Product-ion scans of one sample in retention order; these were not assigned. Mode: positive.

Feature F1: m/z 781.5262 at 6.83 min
(307.2635 | 100),(357.2799 | 68),(308.2694 | 32),(375.2912 | 12),(358.2833 | 8),(261.2261 | 6),(137.1346 | 4),(339.2725 | 4),(173.1334 | 4),(275.2018 | 4),(135.1152 | 3),(243.2148 | 3),(177.1642 | 3),(321.2514 | 3),(389.2357 | 3),(81.0669 | 3),(95.0855 | 3),(175.1439 | 2)

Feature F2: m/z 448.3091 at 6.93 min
(448.3114 | 100),(430.2954 | 28),(431.2990 | 20),(311.2570 | 19),(95.0833 | 17),(81.0697 | 16),(309.2791 | 15),(121.1028 | 13),(413.2783 | 13),(415.2890 | 11),(434.3000 | 11),(307.2624 | 10),(245.2250 | 10),(143.1057 | 10),(163.1527 | 9),(241.9785 | 9),(261.2213 | 9),(303.2352 | 9)

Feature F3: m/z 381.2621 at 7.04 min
(381.2629 | 100),(379.2505 | 20),(333.2503 | 6),(154.9319 | 5),(256.1327 | 4),(161.1331 | 4),(241.2111 | 4),(147.1099 | 4),(131.0869 | 4),(99.0794 | 4),(286.1013 | 4),(159.0789 | 3),(222.0521 | 3),(363.2482 | 3),(125.0978 | 3),(194.0942 | 3),(199.1159 | 3),(147.0569 | 3)

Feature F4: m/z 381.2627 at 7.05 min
(381.2625 | 100),(379.2433 | 13),(363.2540 | 5),(275.2095 | 4),(161.1325 | 3),(253.1428 | 3),(119.0830 | 3),(134.0950 | 3),(195.0657 | 2),(273.1898 | 2),(326.7317 | 2),(335.2127 | 2),(241.1885 | 2),(163.1464 | 2),(223.1443 | 2),(135.0792 | 2),(326.2355 | 2),(265.1834 | 2)

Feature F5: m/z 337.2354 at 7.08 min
(337.2345 | 100),(145.1030 | 23),(335.2131 | 22),(291.1957 | 17),(273.7080 | 15),(139.1091 | 14),(320.2309 | 14),(204.0267 | 13),(154.0613 | 12),(330.2050 | 11),(310.2570 | 10),(207.1749 | 10),(85.0396 | 9),(119.0851 | 9),(181.1135 | 9),(303.2345 | 9),(189.1114 | 9),(213.1562 | 9)

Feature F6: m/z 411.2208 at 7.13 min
(329.2506 | 100),(347.2574 | 60),(409.3444 | 47),(331.2599 | 38),(329.2031 | 33),(409.2652 | 33),(111.0818 | 25),(245.1584 | 21),(135.0793 | 19),(310.6805 | 18),(147.1167 | 16),(162.0997 | 15),(105.0018 | 14),(131.0840 | 14),(332.2693 | 14),(138.0226 | 14),(371.2668 | 14),(409.1587 | 13)

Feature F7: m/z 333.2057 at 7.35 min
(333.2053 | 100),(331.1882 | 31),(81.0686 | 9),(93.0664 | 6),(203.1828 | 6),(289.1814 | 6),(143.1008 | 6),(273.2938 | 6),(294.3557 | 6),(157.1144 | 5),(138.0455 | 5),(123.1150 | 5),(125.0935 | 5),(318.2530 | 4),(259.1775 | 4),(199.1337 | 4),(307.2347 | 4),(311.1140 | 4)

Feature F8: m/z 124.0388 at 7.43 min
(124.0382 | 100),(75.6595 | 3)

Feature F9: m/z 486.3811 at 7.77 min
(486.3800 | 100),(313.2751 | 92),(314.2781 | 37),(483.3659 | 25),(184.0747 | 11),(449.2659 | 11),(104.1069 | 10),(315.2647 | 9),(484.3641 | 8),(173.0216 | 7),(467.2769 | 7),(155.0096 | 6),(247.0593 | 5),(105.1086 | 5),(483.2968 | 4),(124.9980 | 4),(393.2343 | 3),(85.0271 | 3)

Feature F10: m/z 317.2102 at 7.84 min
(317.2102 | 100),(315.3100 | 12),(297.3018 | 3),(285.2975 | 3),(314.3164 | 2),(281.2482 | 2),(314.1854 | 2),(298.2532 | 1),(315.1804 | 1),(263.2422 | 1),(151.1281 | 1),(206.1304 | 1),(102.0626 | 1),(111.1185 | 1),(315.2080 | 1),(207.0560 | 1),(106.0565 | 1),(123.0764 | 1)

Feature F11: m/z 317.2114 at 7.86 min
(317.2098 | 100),(315.3111 | 13),(297.2986 | 4),(297.2232 | 3),(299.2597 | 3),(155.0980 | 3),(184.0741 | 2),(207.2179 | 2),(193.1657 | 2),(194.0326 | 2),(303.6770 | 2),(95.0868 | 2),(245.1506 | 2),(295.2319 | 2),(159.1203 | 2),(192.0584 | 2),(235.2013 | 2),(119.0842 | 2)

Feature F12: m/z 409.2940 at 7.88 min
(409.2933 | 100),(407.2825 | 38),(339.2238 | 8),(85.0263 | 5),(263.2485 | 5),(114.0670 | 4),(208.1740 | 4),(106.0781 | 4),(247.1729 | 4),(143.0889 | 4),(347.3086 | 3),(355.2699 | 3),(173.1351 | 3),(188.0387 | 3),(218.0355 | 3),(309.2714 | 3),(391.2913 | 3),(205.1568 | 3)

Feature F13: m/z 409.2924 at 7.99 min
(409.2926 | 100),(407.2757 | 11),(361.2245 | 9),(407.2343 | 9),(355.2618 | 8),(85.0294 | 8),(357.2292 | 7),(389.2593 | 7),(292.1727 | 7),(387.2744 | 6),(407.3078 | 6),(350.1835 | 6),(323.2446 | 5),(329.1856 | 5),(392.7715 | 5),(183.0386 | 5),(231.0901 | 5),(260.1490 | 5)

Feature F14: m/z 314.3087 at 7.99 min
(314.3108 | 100),(81.0686 | 19),(296.2932 | 16),(270.1971 | 15),(297.3048 | 14),(97.0629 | 14),(284.2955 | 13),(153.1560 | 12),(118.9245 | 12),(303.1714 | 12),(111.1203 | 11),(295.1500 | 11),(312.3424 | 11),(312.3219 | 10),(151.1086 | 10),(91.0535 | 10),(151.0695 | 10),(282.0904 | 10)

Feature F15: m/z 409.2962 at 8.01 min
(409.2928 | 100),(293.2194 | 12),(407.2765 | 9),(355.2703 | 7),(376.3097 | 7),(346.2234 | 6),(393.2671 | 5),(221.1658 | 5),(403.2131 | 5),(121.1046 | 5),(253.2079 | 5),(93.0702 | 4),(229.1946 | 4),(387.2316 | 4),(321.1764 | 4),(326.2755 | 4),(119.0894 | 4),(120.0812 | 4)

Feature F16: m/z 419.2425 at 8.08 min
(197.0818 | 100),(419.2465 | 76),(399.3286 | 52),(401.2388 | 33),(189.1648 | 24),(402.2366 | 22),(237.1149 | 21),(400.3264 | 20),(198.0838 | 17),(231.1033 | 17),(239.1070 | 16),(206.1002 | 14),(263.1287 | 14),(123.1157 | 14),(193.0861 | 14),(151.1118 | 13),(211.0974 | 12),(165.0933 | 12)

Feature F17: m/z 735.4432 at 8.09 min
(441.2260 | 100),(442.2295 | 25),(184.0746 | 16),(317.2102 | 12),(363.2450 | 3),(443.2387 | 3),(441.1425 | 3),(732.4450 | 2),(318.2121 | 2),(277.2163 | 2),(293.2138 | 2),(733.4249 | 2)

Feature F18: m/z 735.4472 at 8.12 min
(441.2271 | 100),(184.0728 | 36),(442.2299 | 23),(317.2076 | 11),(441.2995 | 6),(147.1149 | 5),(318.2158 | 4),(635.4090 | 4),(443.2322 | 4),(444.2180 | 4),(125.0030 | 4),(439.2599 | 4),(173.1198 | 3),(275.2036 | 3),(733.5197 | 3),(199.1520 | 3),(196.1373 | 3),(419.3091 | 3)

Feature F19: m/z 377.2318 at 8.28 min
(377.2306 | 100),(375.3100 | 8),(371.2098 | 5),(270.1322 | 4),(355.2143 | 4),(302.2043 | 4),(222.1808 | 4),(366.6853 | 3),(375.2693 | 3),(118.9237 | 3),(129.0977 | 3),(97.0997 | 3),(311.2669 | 3),(359.8147 | 3),(325.1907 | 3),(375.1227 | 3),(208.0824 | 3),(297.1885 | 3)

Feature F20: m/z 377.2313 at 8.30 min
(377.2317 | 100),(375.3075 | 6),(165.1371 | 5),(323.1989 | 4),(213.0963 | 4),(293.1679 | 4),(147.1236 | 4),(269.3019 | 4),(295.2155 | 3),(375.2271 | 3),(137.0942 | 3),(361.2408 | 3),(287.0840 | 3),(289.1472 | 3),(121.0981 | 3),(285.2831 | 3),(349.1626 | 3),(251.1970 | 3)

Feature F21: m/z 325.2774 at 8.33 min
(279.2301 | 100),(277.2187 | 50),(306.2805 | 35),(264.2738 | 17),(265.2713 | 16),(137.1292 | 13),(323.2570 | 12),(284.2680 | 12),(261.2242 | 11),(278.2232 | 11),(107.0892 | 11),(233.2267 | 10),(100.0818 | 10),(113.0928 | 10),(99.0797 | 9),(277.1682 | 9),(259.2034 | 9),(121.0642 | 8)

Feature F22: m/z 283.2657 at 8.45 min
(265.2565 | 100),(184.0788 | 90),(191.1848 | 67),(149.1327 | 63),(167.0468 | 60),(283.2673 | 58),(213.1761 | 57),(180.9601 | 55),(181.1572 | 54),(154.9424 | 50),(172.1314 | 42),(146.0203 | 41),(115.0686 | 38),(136.9294 | 37),(83.0847 | 36),(150.1309 | 34),(153.1642 | 33),(223.2044 | 33)

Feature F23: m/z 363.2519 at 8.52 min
(363.2519 | 100),(361.2384 | 2)

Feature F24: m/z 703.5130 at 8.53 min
(363.2510 | 100),(184.0743 | 71),(364.2560 | 22),(365.2681 | 18),(185.0765 | 8),(215.1389 | 5),(701.3821 | 4),(295.2241 | 3),(366.2716 | 3),(321.2455 | 3),(195.1427 | 3),(139.1127 | 3),(120.0801 | 3),(399.3125 | 2),(307.2367 | 2),(351.2332 | 2),(86.0934 | 2)

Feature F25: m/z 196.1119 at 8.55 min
(196.1119 | 100),(131.0012 | 46),(149.0118 | 46),(167.0245 | 21),(79.0529 | 15),(187.1031 | 13),(150.0175 | 13),(112.9901 | 11),(149.1282 | 11),(105.0406 | 11),(151.1147 | 11),(155.1017 | 11),(147.1209 | 10),(109.0789 | 10),(177.0910 | 10),(119.0012 | 9),(154.9685 | 9),(194.1183 | 9)

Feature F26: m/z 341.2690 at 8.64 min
(201.1514 | 100),(155.1067 | 99),(195.1407 | 80),(173.1228 | 75),(323.2607 | 75),(277.2130 | 72),(284.2635 | 69),(97.1005 | 67),(213.1522 | 64),(293.2063 | 64),(109.0988 | 62),(283.2650 | 62),(189.1099 | 61),(242.1870 | 48),(275.2077 | 48),(277.7548 | 48),(339.2838 | 48),(147.1193 | 43)

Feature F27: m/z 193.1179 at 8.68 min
(153.0878 | 100),(130.9963 | 94),(135.0462 | 94),(193.1204 | 85),(148.9997 | 71),(97.1030 | 59),(135.1168 | 56),(109.0981 | 53)

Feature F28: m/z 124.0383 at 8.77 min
(124.0380 | 100),(81.0114 | 5),(95.0835 | 4),(96.0439 | 3),(83.0593 | 3)

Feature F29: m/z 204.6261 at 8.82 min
(193.1174 | 100),(149.0117 | 58),(131.0009 | 45),(167.0213 | 17),(194.1209 | 14),(202.1241 | 13),(184.1048 | 9),(93.0673 | 8),(149.1298 | 8),(83.0863 | 7),(81.0669 | 7),(135.1270 | 6),(193.2012 | 5),(111.1162 | 5),(123.1170 | 5),(153.1263 | 5),(153.0065 | 4),(121.0966 | 4)

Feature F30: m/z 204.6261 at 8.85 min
(193.1175 | 100),(149.0119 | 47),(131.0007 | 28),(167.0216 | 18),(202.1236 | 17),(194.1227 | 5),(135.1150 | 5),(156.1057 | 4),(184.0872 | 4),(121.0984 | 4),(153.0109 | 4),(80.0594 | 3),(99.0780 | 3),(193.0863 | 3),(95.0868 | 3),(83.0843 | 3),(151.1422 | 3),(167.1470 | 3)

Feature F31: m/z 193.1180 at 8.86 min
(193.1189 | 100),(135.0439 | 79),(149.0130 | 57),(167.0189 | 45),(111.0724 | 32),(156.1346 | 27),(149.0960 | 26),(121.0958 | 25),(184.1097 | 24),(169.0438 | 23),(185.0343 | 23),(130.9964 | 22),(135.0228 | 18),(161.8142 | 16)

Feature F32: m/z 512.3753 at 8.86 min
(348.2430 | 100),(341.3062 | 71),(348.7465 | 58),(311.1895 | 20),(512.3725 | 17),(230.1369 | 17),(342.3096 | 15),(329.2002 | 10),(349.2432 | 9),(477.2965 | 7),(510.3892 | 5),(223.0500 | 5),(293.1783 | 5),(368.7682 | 5),(348.7051 | 4),(478.3015 | 4),(349.7465 | 4),(311.2563 | 4)

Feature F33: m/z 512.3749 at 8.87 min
(348.2432 | 100),(341.3062 | 73),(348.7462 | 37),(311.1915 | 21),(342.3119 | 19),(230.1394 | 13),(477.2976 | 9),(329.2012 | 8),(512.3719 | 8),(155.0092 | 7),(495.3159 | 6),(349.2460 | 5),(385.2306 | 5),(223.0509 | 5),(510.4029 | 5),(247.0589 | 4),(293.1791 | 4),(343.3168 | 3)

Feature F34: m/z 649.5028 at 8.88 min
(321.2414 | 100),(647.4385 | 23),(322.2443 | 22),(351.2541 | 22),(319.2229 | 10),(646.4354 | 8),(323.2481 | 6),(352.2576 | 5),(323.2732 | 5),(264.2714 | 5),(184.0775 | 4),(630.6005 | 4),(320.2397 | 3),(605.4135 | 3),(368.2297 | 3),(391.3682 | 3),(140.0692 | 3),(155.0079 | 3)

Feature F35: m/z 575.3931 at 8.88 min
(575.3934 | 100),(573.3770 | 29),(184.0769 | 4),(572.3610 | 4),(572.4039 | 4),(410.7726 | 3),(573.4558 | 3),(233.2276 | 3),(556.4383 | 2),(175.1134 | 2),(539.3562 | 2),(177.1306 | 2),(347.2524 | 2),(330.7283 | 2),(109.0981 | 2),(329.2076 | 2),(121.1036 | 2),(223.1269 | 2)

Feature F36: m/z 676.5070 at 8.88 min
(351.2521 | 100),(348.2451 | 24),(512.3761 | 15),(352.2555 | 14),(512.8780 | 8),(345.2416 | 7),(348.7456 | 6),(311.1891 | 4),(513.3725 | 2),(230.1393 | 2)

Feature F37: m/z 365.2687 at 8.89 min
(365.2670 | 100),(363.2511 | 37),(348.2448 | 18),(311.1879 | 7),(348.7553 | 4),(112.0272 | 3),(230.1403 | 2),(260.2458 | 2),(147.1239 | 2),(329.1956 | 2),(99.0800 | 2),(197.1291 | 2),(362.7821 | 2),(309.8439 | 2),(312.1938 | 2),(182.1263 | 2),(245.1424 | 2),(155.1119 | 1)

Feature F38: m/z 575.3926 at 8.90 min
(575.3934 | 100),(573.3812 | 29),(572.3635 | 6),(295.2341 | 5),(460.3430 | 4),(573.4682 | 3),(184.0753 | 3),(184.1283 | 3),(161.1302 | 3),(277.2166 | 3),(136.0821 | 3),(419.2357 | 3),(558.3942 | 3),(151.0695 | 3),(411.2947 | 3),(559.3883 | 2),(464.3199 | 2),(135.1139 | 2)

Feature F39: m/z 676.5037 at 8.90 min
(351.2516 | 100),(348.2430 | 20),(352.2557 | 18),(345.2382 | 14),(512.3755 | 10),(348.7401 | 8),(512.8687 | 8),(346.2403 | 4),(311.1912 | 4),(673.4582 | 3),(230.1398 | 3),(131.0023 | 3),(329.2177 | 2),(149.0110 | 2),(349.2733 | 2),(311.2625 | 2)

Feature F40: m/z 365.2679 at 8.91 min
(365.2659 | 100),(363.2483 | 49),(348.2454 | 23),(311.1864 | 8),(331.2523 | 4),(317.2102 | 3),(147.0859 | 3),(127.1145 | 3),(85.0940 | 3),(237.2321 | 3),(329.2050 | 3),(347.1740 | 3),(239.1122 | 3),(240.1205 | 3),(363.1945 | 3),(206.0871 | 3),(108.0886 | 2),(319.3174 | 2)

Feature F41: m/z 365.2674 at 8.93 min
(365.2658 | 100),(363.2543 | 31),(348.2478 | 8),(323.8143 | 4),(349.3250 | 4),(346.7317 | 3),(317.2092 | 3),(159.1191 | 3),(109.0629 | 3),(139.1069 | 3),(345.2596 | 3),(123.1136 | 3),(160.1235 | 3),(181.0843 | 3),(340.2422 | 3),(161.1283 | 3),(356.2725 | 3),(135.1132 | 2)

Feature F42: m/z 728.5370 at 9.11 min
(377.2682 | 100),(374.2603 | 43),(374.7615 | 21),(551.3986 | 21),(551.9012 | 17),(378.2719 | 15),(337.2067 | 8),(552.4037 | 7),(375.2635 | 6),(243.1447 | 4),(197.1196 | 3),(131.0017 | 3),(319.1954 | 2)

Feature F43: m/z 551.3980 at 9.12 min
(374.2603 | 100),(374.7619 | 49),(337.2058 | 23),(375.2661 | 13),(197.1219 | 13),(551.3974 | 12),(206.1263 | 10),(131.0012 | 10),(243.1446 | 8),(338.2113 | 7),(149.0116 | 5),(319.1959 | 5),(549.3677 | 4),(393.2298 | 3),(81.0684 | 3),(263.2434 | 3),(355.2195 | 3),(374.1687 | 3)

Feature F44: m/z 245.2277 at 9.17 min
(245.2286 | 100),(161.1340 | 16),(206.1065 | 9),(205.1089 | 9),(147.1150 | 9),(175.1491 | 8),(121.1025 | 6),(164.9796 | 4),(151.1485 | 4),(177.1712 | 4),(95.0836 | 3),(163.1499 | 3),(110.1018 | 3),(223.0991 | 3),(198.1863 | 3),(139.0536 | 3),(239.0624 | 3),(162.1330 | 2)

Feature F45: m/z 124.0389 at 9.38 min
(124.0377 | 100),(124.0876 | 45),(123.0907 | 13)

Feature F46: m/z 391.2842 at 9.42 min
(391.2814 | 100),(389.2734 | 10),(374.3138 | 9),(331.2100 | 9),(380.7682 | 8),(389.3435 | 7),(130.0751 | 6),(176.1265 | 6),(333.1526 | 6),(165.1255 | 5),(189.0085 | 5),(319.2664 | 5),(375.3027 | 5),(159.1176 | 5),(267.2180 | 5),(373.2805 | 5),(157.0167 | 4),(249.2198 | 4)

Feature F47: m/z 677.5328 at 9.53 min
(347.2572 | 100),(348.2612 | 20),(675.4796 | 17),(674.4756 | 8),(353.2667 | 7),(349.2634 | 6),(350.2650 | 3),(307.2599 | 2),(515.4023 | 2),(662.4229 | 2),(515.9106 | 2),(675.5537 | 2),(512.3929 | 2)

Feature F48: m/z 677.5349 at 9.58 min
(347.2570 | 100),(353.2682 | 27),(348.2612 | 20),(350.2603 | 12),(515.3986 | 7),(350.7612 | 5),(515.8986 | 5),(331.2185 | 4),(349.2681 | 3),(354.2715 | 3),(313.2092 | 3),(307.2625 | 3),(675.4843 | 3),(512.8943 | 2)

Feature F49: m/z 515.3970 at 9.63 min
(350.2593 | 100),(350.7615 | 45),(331.2153 | 20),(515.3983 | 19),(313.2070 | 15),(231.1438 | 14),(223.0504 | 12),(387.2424 | 9),(513.3540 | 8),(351.2616 | 7),(112.0271 | 6),(359.2612 | 4),(295.1974 | 4),(332.2211 | 4),(313.2755 | 4),(131.0024 | 4),(149.0115 | 4),(240.1506 | 4)

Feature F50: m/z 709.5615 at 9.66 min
(353.2675 | 100),(379.2835 | 88),(354.2722 | 21),(380.2861 | 18),(184.0744 | 9),(363.2656 | 6),(377.2670 | 4),(363.7705 | 4),(355.2769 | 3),(541.9149 | 3),(381.2890 | 3),(528.9122 | 2),(185.0751 | 2)

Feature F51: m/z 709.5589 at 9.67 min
(353.2672 | 100),(379.2827 | 89),(354.2720 | 20),(380.2866 | 17),(363.2666 | 9),(184.0746 | 5),(541.4127 | 5),(363.7713 | 5),(376.2783 | 4),(528.4072 | 4),(355.2740 | 4),(541.9151 | 3),(231.1429 | 3),(381.2909 | 3),(223.0486 | 2)

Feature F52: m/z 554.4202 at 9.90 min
(376.2749 | 100),(376.7785 | 55),(339.2220 | 30),(554.4220 | 16),(244.1523 | 14),(357.2315 | 13),(377.2761 | 7),(321.2115 | 5),(207.1352 | 3),(377.7793 | 3),(339.2966 | 3),(376.2197 | 3),(340.2241 | 2),(322.2146 | 2),(112.0257 | 2)

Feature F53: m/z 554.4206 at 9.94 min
(376.2746 | 100),(376.7765 | 49),(339.2202 | 38),(554.4190 | 24),(244.1508 | 16),(377.2785 | 15),(357.2319 | 10),(321.2097 | 8),(340.2258 | 7),(207.1311 | 5),(223.0460 | 5),(339.2872 | 5),(395.2494 | 4),(130.9999 | 4),(112.0284 | 3),(396.2463 | 3),(358.2323 | 2),(121.1004 | 2)

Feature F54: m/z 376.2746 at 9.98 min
(376.2739 | 100),(339.2187 | 39),(265.2547 | 38),(339.2897 | 22),(247.2420 | 18),(357.3052 | 12),(131.0009 | 10),(321.2148 | 10),(244.1538 | 9),(357.2342 | 9),(135.1201 | 9),(149.1361 | 7),(121.1030 | 6),(223.0500 | 6),(248.2447 | 6),(358.2332 | 6),(149.0121 | 6),(83.0821 | 5)

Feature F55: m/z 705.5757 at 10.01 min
(184.0740 | 100),(349.2727 | 22),(703.5734 | 21),(185.0765 | 10),(350.2797 | 8),(379.2805 | 7),(703.4319 | 3),(125.0016 | 2),(702.5056 | 2),(703.4872 | 2)

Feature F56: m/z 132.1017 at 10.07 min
(132.1004 | 100),(86.0949 | 98),(87.0983 | 6)

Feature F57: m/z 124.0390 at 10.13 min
(124.0388 | 100),(115.9660 | 2)

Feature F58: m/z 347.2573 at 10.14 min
(347.2570 | 100),(345.2410 | 17)

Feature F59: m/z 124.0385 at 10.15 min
(124.0381 | 100),(115.9476 | 6),(81.0698 | 5)

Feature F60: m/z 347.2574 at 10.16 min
(347.2572 | 100),(345.2412 | 12)

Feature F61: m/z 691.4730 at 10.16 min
(691.4760 | 100),(689.4597 | 50),(291.1586 | 30),(688.4552 | 24),(223.1307 | 22),(363.2518 | 17),(379.2443 | 17),(309.1708 | 13),(184.0770 | 13),(209.1198 | 12),(339.2880 | 12),(281.1339 | 12),(688.5510 | 12),(196.1431 | 10),(189.1300 | 9),(277.2239 | 9),(307.1515 | 9),(109.0989 | 9)

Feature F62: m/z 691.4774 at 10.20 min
(691.4750 | 100),(689.4625 | 61),(291.1538 | 25),(209.1156 | 25),(223.1319 | 22),(263.1260 | 21),(688.5628 | 19),(688.4533 | 18),(309.1687 | 16),(333.2066 | 16),(339.2920 | 14),(347.2609 | 14),(195.0993 | 13),(194.1257 | 13),(335.2189 | 13),(279.2333 | 12),(281.1453 | 12),(184.0758 | 12)

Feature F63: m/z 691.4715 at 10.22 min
(691.4809 | 100),(689.4655 | 40),(309.1651 | 37),(291.1552 | 21),(209.1098 | 18),(195.1029 | 16),(688.4332 | 15),(221.1223 | 14),(688.5597 | 13),(223.1313 | 13),(249.1085 | 11),(371.2496 | 10),(688.4952 | 10),(333.1993 | 10),(335.2264 | 10),(379.2495 | 10),(689.3870 | 10),(339.3016 | 9)

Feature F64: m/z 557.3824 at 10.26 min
(557.3836 | 100),(555.3696 | 13),(519.3969 | 4),(555.4576 | 4),(537.3550 | 4),(221.1466 | 3),(289.1803 | 3),(308.2198 | 3),(395.2910 | 2),(539.3777 | 2),(125.0538 | 2),(279.2336 | 2),(150.0359 | 2),(511.3224 | 2),(246.1563 | 2),(107.0414 | 2),(330.2488 | 2),(147.1164 | 2)

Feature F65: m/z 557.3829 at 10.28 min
(557.3813 | 100),(555.3700 | 14),(405.3672 | 3),(555.4362 | 2),(177.0845 | 2),(554.4188 | 2),(136.0803 | 2),(537.3905 | 2),(519.4120 | 2),(554.3772 | 2),(191.1053 | 2),(303.2351 | 2),(399.7469 | 2),(249.2014 | 2),(555.4695 | 2),(317.2099 | 2),(109.1018 | 2),(123.1136 | 2)

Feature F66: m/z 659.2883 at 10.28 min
(659.2891 | 100),(657.4698 | 44),(657.5287 | 11),(347.2576 | 9),(339.2871 | 6),(641.4754 | 5),(656.4583 | 4),(656.5312 | 4),(577.4156 | 4),(655.5408 | 4),(299.2554 | 3),(318.2149 | 3),(639.4578 | 3),(295.2231 | 2),(655.4461 | 2),(251.2060 | 2),(642.4811 | 2),(277.1880 | 2)

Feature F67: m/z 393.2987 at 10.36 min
(393.2988 | 100),(391.2842 | 33),(367.2008 | 5),(331.1729 | 4),(351.2839 | 4),(349.1799 | 3),(81.0566 | 2),(279.2283 | 2),(338.8370 | 2),(139.9985 | 2),(378.2318 | 2),(269.1446 | 2),(347.2579 | 2),(372.2026 | 2),(389.8285 | 2),(109.0999 | 2),(130.9912 | 1),(233.1959 | 1)

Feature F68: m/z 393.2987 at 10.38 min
(393.3014 | 100),(391.2863 | 81),(149.0236 | 6),(349.1915 | 5),(391.3360 | 5),(367.2054 | 4),(223.1310 | 4),(313.1718 | 4),(386.7927 | 4),(164.1129 | 4),(351.2602 | 4),(354.1869 | 3),(387.8074 | 3),(266.1664 | 3),(371.2616 | 3),(125.0856 | 3),(141.1603 | 3),(175.1078 | 3)

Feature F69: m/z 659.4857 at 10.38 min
(659.4871 | 100),(657.4716 | 34),(311.2970 | 11),(657.5405 | 10),(656.4688 | 5),(656.5330 | 4),(641.4682 | 4),(639.4609 | 2),(577.4019 | 2),(159.1189 | 2),(223.1268 | 2),(656.3848 | 2),(578.4043 | 2),(139.1124 | 2),(307.2620 | 2),(221.1159 | 1),(600.7026 | 1),(559.4019 | 1)

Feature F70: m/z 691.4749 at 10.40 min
(691.4764 | 100),(689.4581 | 60),(351.2897 | 35),(365.3039 | 28),(688.5504 | 23),(309.1705 | 22),(281.1384 | 17),(688.4544 | 14),(689.5662 | 13),(368.2263 | 13),(209.1179 | 13),(291.1577 | 13),(263.1279 | 12),(249.1471 | 12),(363.2521 | 9),(184.0703 | 8),(195.1012 | 7),(223.1283 | 7)

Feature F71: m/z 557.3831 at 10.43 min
(557.3837 | 100),(555.3734 | 14),(372.1072 | 9),(299.0628 | 7),(223.0616 | 6),(225.0450 | 6),(371.1011 | 5),(537.4161 | 5),(219.1012 | 4),(541.3756 | 4),(189.1289 | 3),(539.4589 | 3),(555.4545 | 3),(223.0960 | 3),(320.2360 | 3),(132.1065 | 3),(138.0343 | 3),(231.1744 | 3)

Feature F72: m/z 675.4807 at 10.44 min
(675.4774 | 100),(673.4640 | 98),(672.4600 | 19),(279.2289 | 7),(223.1345 | 6),(86.0979 | 6),(351.2272 | 6),(655.4532 | 5),(251.1637 | 5),(251.1309 | 5),(339.2888 | 5),(474.2909 | 5),(673.3689 | 5),(201.1647 | 4),(351.2928 | 4),(322.1772 | 4),(672.6456 | 4),(301.2185 | 4)

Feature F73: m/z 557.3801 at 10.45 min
(557.3833 | 100),(555.3708 | 15),(223.0639 | 12),(371.1022 | 9),(555.4415 | 6),(225.0484 | 5),(372.1028 | 5),(299.0608 | 5),(285.0147 | 4),(355.0787 | 4),(331.2204 | 4),(247.1307 | 3),(373.0959 | 3),(305.2498 | 3),(298.0804 | 3),(539.4378 | 3),(286.0183 | 2),(541.3785 | 2)

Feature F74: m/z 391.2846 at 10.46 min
(391.2839 | 100),(311.3027 | 13),(298.1786 | 8),(389.2768 | 8),(389.3646 | 6),(348.1889 | 6),(287.2342 | 6),(369.2863 | 5),(167.0634 | 5),(249.2448 | 5),(325.2125 | 5),(181.0563 | 4),(195.0661 | 4),(346.2669 | 4),(221.0489 | 4),(230.1912 | 4),(351.2903 | 4),(373.2988 | 4)

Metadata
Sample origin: Mus musculus
Instrument: maXis
Material: feces
Extract: ethanol-water (9:1)
Time: 11 months
Genotype: Iga knockout
Antibiotics: none
Health: obese no IgA
Method: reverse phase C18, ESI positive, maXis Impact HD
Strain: C57Bl/6
Treatment: high-fat diet
Title: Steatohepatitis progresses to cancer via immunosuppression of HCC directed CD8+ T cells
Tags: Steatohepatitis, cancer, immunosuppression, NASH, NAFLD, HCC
